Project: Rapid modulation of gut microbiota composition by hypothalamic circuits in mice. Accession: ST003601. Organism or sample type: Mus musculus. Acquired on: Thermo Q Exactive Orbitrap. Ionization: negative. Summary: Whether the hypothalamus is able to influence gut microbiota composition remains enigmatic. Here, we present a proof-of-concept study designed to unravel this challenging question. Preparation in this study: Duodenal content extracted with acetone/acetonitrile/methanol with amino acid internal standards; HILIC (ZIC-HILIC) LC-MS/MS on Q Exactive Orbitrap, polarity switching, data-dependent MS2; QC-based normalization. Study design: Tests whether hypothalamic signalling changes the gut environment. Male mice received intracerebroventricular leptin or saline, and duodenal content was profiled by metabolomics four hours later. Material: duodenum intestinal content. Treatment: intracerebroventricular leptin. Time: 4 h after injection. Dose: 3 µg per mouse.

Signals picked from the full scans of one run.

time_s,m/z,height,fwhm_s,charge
610,390.8702,2.1e5,38,1
610,389.2043,1.9e5,35,-
610,434.1713,1.8e5,10,-
610,472.2410,1.2e5,19,-
610,460.2406,1.1e5,16,-
610,408.8808,9.7e4,38,-
610,360.1780,8.5e4,22,-
610,160.0440,6.9e4,22,-
610,126.0209,6.9e4,73,-
610,300.1562,5.9e4,19,-
610,166.0155,5.4e4,70,-
610,188.9464,4.1e4,29,-
610,189.9411,4.0e4,35,-
610,183.0050,3.7e4,22,-
613,134.8663,5.7e5,113,-
613,164.9873,4.1e5,13,-
613,221.9033,4.1e5,32,-
613,254.0153,3.7e5,32,-
613,249.9422,3.5e5,51,-
613,71.0139,3.1e5,32,-
613,267.9524,2.9e5,41,-
613,345.1781,2.7e5,29,-
613,175.9427,1.1e5,48,-
613,435.1886,1.0e5,16,-
613,486.2559,9.1e4,32,-
613,80.9653,9.1e4,13,-
613,356.1055,6.5e4,13,-
613,63.9925,5.9e4,77,-
613,268.9524,3.6e4,32,-
616,229.9374,7.0e5,48,-
616,189.8588,6.7e5,19,-
616,158.8477,4.1e5,19,-
616,244.1303,4.1e5,13,-
616,186.9346,2.6e5,35,1
616,532.2611,1.6e5,10,-
616,223.9004,1.2e5,32,-
616,415.2198,9.8e4,25,-
616,159.8797,9.8e4,22,-
616,191.8560,9.8e4,19,-
616,238.0201,7.1e4,35,-
616,121.0056,6.2e4,90,-
616,94.9726,5.5e4,80,-
616,180.9007,4.6e4,25,-
616,780.2374,4.4e4,29,-
616,244.9854,3.8e4,41,-
616,158.0468,3.0e4,35,-
620,208.9351,4.9e5,32,-
620,245.1143,4.0e5,13,-
620,233.9302,3.8e5,41,-
620,90.9805,3.2e5,25,-
620,124.9562,2.6e5,22,-
620,296.6167,2.3e5,10,-
620,210.9322,2.0e5,29,-
620,332.1253,2.0e5,19,-
620,210.9838,1.6e5,135,-
620,176.0290,1.5e5,32,-
620,302.0728,1.5e5,22,-
620,157.9322,1.3e5,32,-
620,138.9719,1.2e5,16,-
620,96.9610,1.0e5,29,-
620,116.0366,8.7e4,103,-
620,173.0828,6.8e4,45,-
620,134.8959,5.4e4,19,-
620,177.9139,5.3e4,29,-
620,225.0078,5.2e4,13,-
620,114.9910,3.6e4,28,-
620,212.9995,3.0e4,19,-
623,375.1886,6.9e5,13,-
623,444.2098,4.8e5,19,-
623,236.9714,2.8e5,19,-
623,411.1651,2.6e5,9,-
623,146.0470,2.1e5,38,-
623,154.9997,1.8e5,25,-
623,151.0623,1.8e5,25,-
623,425.1810,1.8e5,25,-
623,236.0052,1.7e5,22,-
623,112.9889,1.6e5,29,-
623,371.1938,1.4e5,19,-
623,197.0674,1.4e5,54,-
623,513.2674,1.4e5,22,-
623,335.1364,1.3e5,13,-
623,231.9199,1.0e5,35,-
623,158.0833,9.2e4,38,-
623,80.9172,8.9e4,19,-
623,163.0623,8.1e4,38,-
623,185.9482,8.0e4,54,-
623,129.9376,7.8e4,64,-
623,129.0400,7.6e4,38,-
623,142.9449,7.5e4,35,-
623,427.1785,7.3e4,29,-
623,187.0984,7.2e4,163,-
623,100.9345,6.8e4,25,-
623,78.9192,4.4e4,29,-
623,199.0383,4.1e4,25,-
623,138.0320,4.1e4,38,-
623,189.0412,3.8e4,29,-
626,318.1670,5.8e5,13,1
626,146.0834,4.2e5,16,-
626,354.1437,2.7e5,13,-
626,124.0208,2.4e5,16,-
626,196.0752,2.3e5,16,-
626,188.9427,1.5e5,32,-
626,245.9473,1.2e5,32,-
626,260.9401,1.2e5,9,-
626,416.2151,1.0e5,32,-
626,177.0413,1.0e5,41,-
626,198.0722,7.3e4,16,-
626,356.1411,7.3e4,22,-
626,126.9063,6.9e4,44,-
626,109.0420,5.9e4,38,-
626,442.2306,5.6e4,38,-
626,189.0776,5.4e4,16,-
626,243.0178,4.5e4,16,-
626,191.0571,4.2e4,32,-
626,496.2176,4.2e4,32,-
626,143.9531,3.2e4,44,-
629,366.0801,7.1e5,9,-
629,116.0730,5.2e5,29,-
629,75.0090,3.4e5,112,-
629,203.9372,2.2e5,35,-
629,137.1057,2.1e5,22,-
629,160.0448,1.4e5,22,-
629,113.0006,9.8e4,86,-
629,122.0869,9.2e4,35,-
629,332.1826,8.8e4,19,-
629,274.0907,7.4e4,16,-
629,84.9517,6.5e4,70,-
629,172.0989,6.2e4,22,-
629,142.0520,5.4e4,57,-
629,150.0363,5.1e4,73,-
629,303.0836,5.1e4,77,-
629,156.0062,4.4e4,51,-
629,127.0050,4.2e4,38,-
629,299.9193,3.6e4,16,-
629,230.9407,3.4e4,32,-
632,209.0671,7.0e5,32,1
632,195.0517,6.9e5,41,1
632,219.0150,5.0e5,61,1
632,248.9218,4.1e5,29,-
632,80.9656,2.2e5,9,-
632,614.3171,2.2e5,19,1
632,147.0309,2.2e5,41,-
632,207.0516,2.1e5,77,-
632,315.1674,1.9e5,16,-
632,116.9299,1.4e5,25,-
632,351.1527,1.3e5,22,-
632,125.0005,1.2e5,41,-
632,373.1732,1.1e5,16,-
632,73.0296,9.9e4,32,-
632,218.1038,9.1e4,83,-
632,96.0099,9.1e4,77,-
632,159.0310,7.6e4,19,-
632,417.1997,7.6e4,22,-
632,190.0516,7.2e4,35,-
632,183.0053,6.4e4,22,-
632,125.0369,5.9e4,25,-
632,124.0164,5.9e4,29,-
632,176.0395,5.5e4,22,-
632,112.0416,4.9e4,19,-
632,190.0553,4.8e4,22,-
632,219.9634,4.1e4,13,-
632,131.0474,4.0e4,32,-
632,192.9295,3.7e4,22,-
635,274.1405,5.4e5,16,-
635,600.2998,4.2e5,16,-
635,244.1302,4.0e5,10,-
635,301.1517,3.8e5,19,-
635,90.9805,3.7e5,38,-
635,172.9587,3.0e5,38,-
635,258.1457,3.0e5,19,-
635,430.2309,1.4e5,13,-
635,144.9246,1.3e5,22,-
635,277.0862,1.2e5,13,-
635,88.0045,7.3e4,193,-
635,222.0270,5.1e4,29,-
635,327.2331,3.6e4,29,-
635,230.0670,3.5e4,22,-
639,68.9954,3.4e5,22,-
639,154.0157,1.1e5,38,-
639,172.0262,1.0e5,38,-
639,122.0260,7.3e4,96,-
639,156.0314,6.7e4,32,-
639,137.0255,6.6e4,35,-
639,117.0571,5.5e4,22,-
639,85.0299,4.8e4,25,-
639,176.0938,4.7e4,22,-
639,243.0623,4.5e4,41,-
639,192.0674,3.5e4,22,-
642,289.0676,8.6e4,102,-
645,120.9290,2.8e5,13,-
645,128.9993,1.6e5,13,-
645,237.0618,7.8e4,41,-
645,290.0646,6.3e4,22,-
645,173.0575,6.0e4,67,-
645,187.0731,4.3e4,70,-
648,90.9813,4.3e5,70,-
648,91.0285,2.6e5,32,-
648,170.9979,2.5e5,10,-
648,280.9082,1.6e5,13,-
648,286.8534,1.4e5,13,-
